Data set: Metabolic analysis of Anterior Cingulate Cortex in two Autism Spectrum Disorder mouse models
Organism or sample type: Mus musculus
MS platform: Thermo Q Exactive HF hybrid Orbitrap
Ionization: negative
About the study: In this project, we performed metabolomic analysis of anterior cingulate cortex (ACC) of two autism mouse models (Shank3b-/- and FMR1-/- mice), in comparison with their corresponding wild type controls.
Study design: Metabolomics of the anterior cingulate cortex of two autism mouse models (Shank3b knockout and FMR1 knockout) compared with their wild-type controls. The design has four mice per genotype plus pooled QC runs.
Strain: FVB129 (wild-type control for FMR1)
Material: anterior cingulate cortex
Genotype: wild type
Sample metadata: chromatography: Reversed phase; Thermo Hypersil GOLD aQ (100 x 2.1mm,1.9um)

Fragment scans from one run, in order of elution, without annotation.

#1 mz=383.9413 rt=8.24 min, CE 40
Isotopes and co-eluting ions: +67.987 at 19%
(59.014 100%)
(235.973 34%)
(207.979 30%)
(302.295 29%)
(57.052 25%)
(379.085 22%)
(99.882 21%)

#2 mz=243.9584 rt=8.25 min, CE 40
(142.925 100%)
(141.929 48%)
(243.960 36%)
(54.997 16%)

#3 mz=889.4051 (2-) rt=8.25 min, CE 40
(871.391 100%)
(889.412 76%)
(880.891 72%)
(241.502 59%)
(189.008 58%)
(1312.516 57%)
(880.396 54%)
(261.632 54%)

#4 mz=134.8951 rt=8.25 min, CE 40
(134.895 100%)
(99.926 7%)

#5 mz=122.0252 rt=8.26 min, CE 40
(94.030 100%)
(122.025 97%)
(66.035 43%)

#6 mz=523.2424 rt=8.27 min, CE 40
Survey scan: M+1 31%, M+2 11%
(51.051 100%)
(254.832 95%)
(363.417 91%)
(269.183 90%)

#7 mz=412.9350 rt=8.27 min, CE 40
(59.014 100%)
(107.000 35%)
(169.958 30%)
(172.974 29%)
(335.120 28%)

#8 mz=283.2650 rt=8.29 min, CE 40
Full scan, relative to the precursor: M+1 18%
(283.265 100%)
(283.355 1%)
(283.343 1%)
(283.303 1%)
(283.206 1%)
(283.190 1%)

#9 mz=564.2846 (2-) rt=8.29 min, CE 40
(564.279 100%)
(130.087 65%)
(128.036 52%)
(223.181 52%)
(177.144 44%)
(87.160 44%)

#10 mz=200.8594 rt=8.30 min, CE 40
(99.926 100%)
(200.860 69%)
(59.014 14%)
(100.926 4%)

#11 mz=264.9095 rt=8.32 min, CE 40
(142.925 100%)
(264.909 65%)
(133.009 64%)
(147.910 29%)
(73.999 25%)

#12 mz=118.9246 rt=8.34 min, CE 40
(118.925 100%)
(101.924 8%)
(99.926 2%)

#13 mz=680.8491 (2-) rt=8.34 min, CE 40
(627.820 100%)
(273.195 68%)
(1274.159 66%)
(98.738 51%)

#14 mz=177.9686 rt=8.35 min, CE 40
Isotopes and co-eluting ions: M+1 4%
(59.014 100%)
(91.932 3%)
(90.924 3%)
(151.954 2%)
(150.934 2%)

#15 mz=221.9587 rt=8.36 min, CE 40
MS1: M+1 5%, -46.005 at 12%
(59.014 100%)
(177.969 46%)
(211.050 13%)

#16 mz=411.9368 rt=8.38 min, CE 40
(59.014 100%)
(235.974 62%)
(130.051 33%)
(205.849 31%)
(154.913 26%)

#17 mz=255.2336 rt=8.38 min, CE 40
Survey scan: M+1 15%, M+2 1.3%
(255.234 100%)
(255.167 1%)
(255.284 1%)
(255.298 1%)

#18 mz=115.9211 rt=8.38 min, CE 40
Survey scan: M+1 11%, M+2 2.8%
(115.921 100%)
(99.926 42%)
(100.926 1%)

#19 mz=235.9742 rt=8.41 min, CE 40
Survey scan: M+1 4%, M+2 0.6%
(59.014 100%)
(191.984 7%)
(235.974 5%)
(208.951 3%)
(60.017 2%)

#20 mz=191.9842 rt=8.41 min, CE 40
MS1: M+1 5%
(59.014 100%)
(107.927 4%)
(174.901 2%)
(64.918 2%)
(58.908 2%)

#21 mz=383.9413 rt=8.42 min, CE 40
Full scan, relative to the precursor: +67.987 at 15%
(59.014 100%)
(235.974 36%)
(149.130 29%)
(109.131 25%)

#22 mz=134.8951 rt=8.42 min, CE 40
(134.895 100%)
(99.926 5%)
(130.163 1%)
(107.051 1%)
(97.063 1%)
(117.919 1%)

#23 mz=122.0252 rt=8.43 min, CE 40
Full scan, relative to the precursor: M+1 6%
(94.030 100%)
(122.025 97%)
(66.035 49%)
(72.063 8%)

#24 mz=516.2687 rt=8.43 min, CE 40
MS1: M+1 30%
(180.082 100%)
(130.088 86%)
(389.322 86%)
(112.119 81%)
(101.094 75%)
(97.994 70%)

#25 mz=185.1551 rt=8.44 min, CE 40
(185.156 100%)
(99.926 48%)

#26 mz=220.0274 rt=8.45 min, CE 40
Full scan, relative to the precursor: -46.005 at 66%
(220.027 100%)
(149.139 9%)
(206.663 8%)
(80.968 8%)
(90.215 8%)

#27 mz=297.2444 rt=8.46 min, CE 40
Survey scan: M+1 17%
(297.242 100%)
(132.986 29%)
(109.126 27%)

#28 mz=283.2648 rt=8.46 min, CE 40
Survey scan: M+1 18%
(283.265 100%)
(70.815 1%)

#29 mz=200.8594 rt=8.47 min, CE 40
(99.926 100%)
(200.860 68%)
(59.014 14%)
(100.926 4%)

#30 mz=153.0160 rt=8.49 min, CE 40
(133.010 100%)
(153.017 23%)
(60.092 9%)

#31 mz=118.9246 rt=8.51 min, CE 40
(118.925 100%)
(101.924 9%)
(99.926 3%)

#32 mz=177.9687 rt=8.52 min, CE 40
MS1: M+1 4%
(59.014 100%)
(91.932 3%)
(90.924 2%)
(91.921 2%)
(153.875 1%)

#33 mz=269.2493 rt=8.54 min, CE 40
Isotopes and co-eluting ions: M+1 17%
(269.249 100%)
(169.138 8%)

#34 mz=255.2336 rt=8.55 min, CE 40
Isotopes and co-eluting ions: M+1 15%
(255.234 100%)
(255.171 1%)
(255.311 1%)
(255.302 1%)
(255.182 1%)

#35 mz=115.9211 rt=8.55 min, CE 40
(115.921 100%)
(99.926 41%)
(100.926 1%)

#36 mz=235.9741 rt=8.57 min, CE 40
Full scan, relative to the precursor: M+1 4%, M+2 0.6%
(59.014 100%)
(191.984 8%)
(235.974 5%)
(208.951 3%)
(60.017 2%)

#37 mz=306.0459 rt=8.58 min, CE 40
(128.299 100%)
(110.657 93%)
(139.664 92%)
(96.790 86%)
(95.467 85%)
(58.596 83%)
(96.342 80%)

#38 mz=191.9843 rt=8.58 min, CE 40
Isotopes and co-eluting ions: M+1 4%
(59.014 100%)
(107.927 6%)
(150.936 2%)
(113.090 2%)

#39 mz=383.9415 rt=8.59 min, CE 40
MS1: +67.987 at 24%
(59.014 100%)
(235.975 48%)
(162.152 22%)
(211.803 20%)

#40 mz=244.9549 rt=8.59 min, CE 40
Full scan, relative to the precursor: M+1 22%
(142.925 100%)
(244.955 45%)
(187.337 10%)
(100.133 9%)
(57.441 9%)
(97.655 9%)
(52.257 8%)
(142.352 8%)
(129.344 8%)

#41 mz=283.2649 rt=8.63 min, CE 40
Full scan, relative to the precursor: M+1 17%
(283.265 100%)
(283.171 1%)
(283.339 1%)
(283.322 1%)

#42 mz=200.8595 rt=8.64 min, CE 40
(99.926 100%)
(200.860 69%)
(59.014 14%)
(100.926 4%)
(99.946 1%)

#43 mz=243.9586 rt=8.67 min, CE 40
(142.925 100%)
(243.959 39%)
(141.929 28%)
(115.894 12%)

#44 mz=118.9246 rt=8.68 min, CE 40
(118.925 100%)
(101.924 8%)
(99.926 2%)
(77.031 1%)

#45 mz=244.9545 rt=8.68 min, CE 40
(142.925 100%)
(244.955 49%)
(143.925 12%)
(213.563 9%)
(180.686 9%)
(107.518 8%)

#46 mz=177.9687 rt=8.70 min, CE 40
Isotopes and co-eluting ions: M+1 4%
(59.014 100%)
(90.924 4%)
(151.953 3%)
(91.931 3%)
(91.922 2%)

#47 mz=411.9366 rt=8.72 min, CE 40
(59.014 100%)
(235.974 78%)
(326.232 41%)
(302.285 40%)
(68.963 39%)
(89.003 34%)

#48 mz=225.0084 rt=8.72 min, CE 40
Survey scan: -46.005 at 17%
(225.008 100%)
(208.978 73%)
(100.050 12%)

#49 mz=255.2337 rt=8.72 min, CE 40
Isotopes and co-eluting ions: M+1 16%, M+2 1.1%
(255.234 100%)
(63.808 1%)

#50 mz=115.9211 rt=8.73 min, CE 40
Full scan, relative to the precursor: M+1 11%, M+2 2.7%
(115.921 100%)
(99.926 43%)
(100.926 1%)

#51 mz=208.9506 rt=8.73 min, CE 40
(178.911 100%)
(208.951 67%)
(59.014 55%)
(107.927 45%)
(80.010 29%)

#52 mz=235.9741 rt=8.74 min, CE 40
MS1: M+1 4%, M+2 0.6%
(59.014 100%)
(191.984 7%)
(235.974 5%)
(208.951 3%)
(60.017 2%)

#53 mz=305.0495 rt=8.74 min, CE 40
(302.297 100%)
(66.988 61%)
(214.915 60%)
(51.901 58%)

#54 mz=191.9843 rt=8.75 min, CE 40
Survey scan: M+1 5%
(59.014 100%)
(107.927 4%)
(93.129 2%)
(52.013 2%)
(52.991 2%)

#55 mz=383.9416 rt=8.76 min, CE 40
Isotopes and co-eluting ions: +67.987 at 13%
(59.014 100%)
(302.281 72%)
(235.974 49%)
(302.320 36%)

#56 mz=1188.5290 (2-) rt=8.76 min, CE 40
(1188.530 100%)
(1180.022 88%)
(1180.489 56%)
(2140.010 52%)
(226.124 50%)
(241.801 44%)
(288.414 44%)
(431.886 42%)
(759.956 39%)

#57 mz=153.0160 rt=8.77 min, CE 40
(133.010 100%)
(153.016 16%)
(101.148 9%)
(136.537 7%)

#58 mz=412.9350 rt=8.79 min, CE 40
(59.014 100%)
(236.613 64%)
(112.904 56%)
(61.517 54%)
(147.862 51%)

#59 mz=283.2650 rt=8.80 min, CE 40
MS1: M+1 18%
(283.265 100%)
(70.816 1%)

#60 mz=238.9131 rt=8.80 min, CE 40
(59.014 100%)
(116.929 14%)
(194.907 9%)
(211.947 4%)
(238.915 3%)
(61.018 3%)
(194.979 3%)
(116.937 3%)
(146.994 2%)
(55.940 2%)

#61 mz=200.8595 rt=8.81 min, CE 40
(99.926 100%)
(200.860 67%)
(59.014 14%)
(100.926 4%)
(99.947 1%)

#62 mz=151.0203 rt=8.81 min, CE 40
(131.014 100%)
(136.017 91%)
(132.013 51%)
(118.900 28%)
(66.959 13%)
(99.094 13%)
(132.003 13%)
(79.917 12%)

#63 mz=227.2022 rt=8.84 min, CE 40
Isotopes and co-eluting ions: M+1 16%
(227.202 100%)
(59.368 4%)

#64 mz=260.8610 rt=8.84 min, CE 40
(130.018 100%)
(142.926 55%)
(129.021 36%)
(260.862 36%)
(131.014 36%)
(243.032 19%)
(89.096 14%)
(143.038 13%)
(242.850 13%)
(155.004 12%)

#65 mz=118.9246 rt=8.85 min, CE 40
(118.925 100%)
(101.924 7%)
(99.926 2%)
(98.096 1%)

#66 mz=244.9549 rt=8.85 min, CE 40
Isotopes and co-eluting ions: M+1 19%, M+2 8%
(142.925 100%)
(244.955 60%)
(143.926 11%)
(61.922 7%)

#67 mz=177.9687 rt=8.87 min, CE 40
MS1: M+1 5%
(59.014 100%)
(90.924 3%)
(91.932 3%)
(80.975 2%)
(151.953 2%)
(167.844 2%)

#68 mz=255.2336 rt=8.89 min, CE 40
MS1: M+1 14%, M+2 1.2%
(255.234 100%)
(63.808 1%)

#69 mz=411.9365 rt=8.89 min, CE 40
(59.014 100%)
(235.974 56%)
(302.290 38%)
(353.223 27%)
(216.897 25%)
(168.195 24%)

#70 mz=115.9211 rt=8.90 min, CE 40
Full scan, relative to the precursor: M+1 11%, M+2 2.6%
(115.921 100%)
(99.926 41%)
(100.926 1%)

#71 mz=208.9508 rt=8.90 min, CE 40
(178.912 100%)
(59.014 52%)
(208.952 38%)
(107.927 36%)

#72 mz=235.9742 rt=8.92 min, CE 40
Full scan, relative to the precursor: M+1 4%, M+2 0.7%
(59.014 100%)
(191.985 8%)
(235.974 5%)
(208.951 3%)
(60.017 2%)

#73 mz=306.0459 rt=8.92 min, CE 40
(136.012 100%)
(273.342 97%)
(301.369 94%)
(183.184 91%)

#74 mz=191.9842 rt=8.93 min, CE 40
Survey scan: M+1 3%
(59.014 100%)
(107.926 5%)
(157.965 2%)
(94.971 2%)
(64.894 2%)
(114.848 2%)

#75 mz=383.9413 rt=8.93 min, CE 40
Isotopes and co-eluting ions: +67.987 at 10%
(59.014 100%)
(235.974 43%)
(302.285 26%)
(69.897 23%)
(260.215 19%)
(78.880 18%)

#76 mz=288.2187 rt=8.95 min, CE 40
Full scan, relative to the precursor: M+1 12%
(288.219 100%)
(59.014 32%)
(61.933 13%)

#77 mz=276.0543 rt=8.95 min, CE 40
(131.014 100%)
(130.018 99%)
(192.092 61%)
(78.962 59%)
(74.072 57%)

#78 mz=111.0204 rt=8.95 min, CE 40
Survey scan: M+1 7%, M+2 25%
(111.020 100%)
(77.325 48%)
(53.560 48%)
(85.692 47%)
(56.543 47%)
(87.661 45%)

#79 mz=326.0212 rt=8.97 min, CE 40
(149.061 100%)
(326.023 15%)
(59.014 14%)
(307.909 10%)

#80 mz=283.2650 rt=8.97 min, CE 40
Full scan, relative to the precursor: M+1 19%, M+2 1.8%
(283.265 100%)
(283.340 1%)
(283.170 1%)

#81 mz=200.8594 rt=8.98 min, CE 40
(99.926 100%)
(200.860 66%)
(59.014 11%)
(100.926 4%)

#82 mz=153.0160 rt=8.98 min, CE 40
(133.010 100%)
(153.017 15%)
(93.041 5%)

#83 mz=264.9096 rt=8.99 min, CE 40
(133.010 100%)
(142.925 96%)
(264.911 64%)
(71.956 23%)

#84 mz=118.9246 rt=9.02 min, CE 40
(118.925 100%)
(101.924 6%)
(99.926 3%)
(74.105 1%)

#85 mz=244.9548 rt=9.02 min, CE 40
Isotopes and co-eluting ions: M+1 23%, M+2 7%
(142.925 100%)
(244.955 46%)
(143.926 8%)
(155.963 5%)
(142.897 5%)
(73.082 5%)
(65.038 5%)

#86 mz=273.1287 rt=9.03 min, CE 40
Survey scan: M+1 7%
(123.121 100%)
(94.552 81%)
(161.164 80%)
(162.681 77%)

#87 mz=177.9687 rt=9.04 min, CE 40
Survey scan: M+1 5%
(59.014 100%)
(91.922 4%)
(177.968 4%)
(151.953 3%)
(90.924 3%)
(91.932 3%)
(150.935 2%)

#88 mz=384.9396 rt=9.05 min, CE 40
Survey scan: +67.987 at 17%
(59.014 100%)
(302.290 40%)
(258.209 29%)
(139.857 27%)
(286.000 26%)
(234.978 21%)

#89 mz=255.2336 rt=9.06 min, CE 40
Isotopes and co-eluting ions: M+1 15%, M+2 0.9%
(255.234 100%)
(255.168 1%)
(255.318 1%)

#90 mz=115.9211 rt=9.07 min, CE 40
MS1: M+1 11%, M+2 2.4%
(115.921 100%)
(99.926 41%)
(100.926 1%)

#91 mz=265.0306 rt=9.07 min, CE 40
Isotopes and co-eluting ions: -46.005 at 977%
(142.925 100%)
(133.010 79%)
(244.982 32%)
(131.014 27%)
(265.030 25%)

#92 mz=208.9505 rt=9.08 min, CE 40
(178.911 100%)
(208.951 72%)
(59.014 44%)
(107.927 43%)
(99.926 19%)

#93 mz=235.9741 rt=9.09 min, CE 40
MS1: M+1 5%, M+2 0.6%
(59.014 100%)
(191.985 8%)
(235.974 5%)
(208.951 3%)
(60.018 2%)

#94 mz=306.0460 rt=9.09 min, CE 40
(288.036 100%)
(175.021 69%)
(174.025 63%)
(288.821 56%)
(101.138 44%)

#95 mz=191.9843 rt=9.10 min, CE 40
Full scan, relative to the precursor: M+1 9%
(59.014 100%)
(107.926 6%)
(62.149 2%)
(102.148 2%)
(129.924 2%)

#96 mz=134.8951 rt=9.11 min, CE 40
(134.895 100%)
(99.926 6%)

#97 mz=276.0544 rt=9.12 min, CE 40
(130.018 100%)
(131.013 78%)
(144.032 57%)
(134.994 47%)
(56.970 43%)
(100.003 41%)
(130.067 41%)
(155.009 40%)

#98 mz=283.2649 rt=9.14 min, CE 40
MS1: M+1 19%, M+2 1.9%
(283.265 100%)
(70.815 1%)

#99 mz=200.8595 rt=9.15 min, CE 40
(99.926 100%)
(200.860 68%)
(59.014 11%)
(100.926 4%)
(99.947 1%)

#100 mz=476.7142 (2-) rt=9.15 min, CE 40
(129.937 100%)
(384.056 95%)
(555.292 92%)
(69.364 91%)
(275.707 91%)
(274.810 90%)
(97.598 88%)
(104.752 79%)
(72.591 78%)
(68.468 74%)
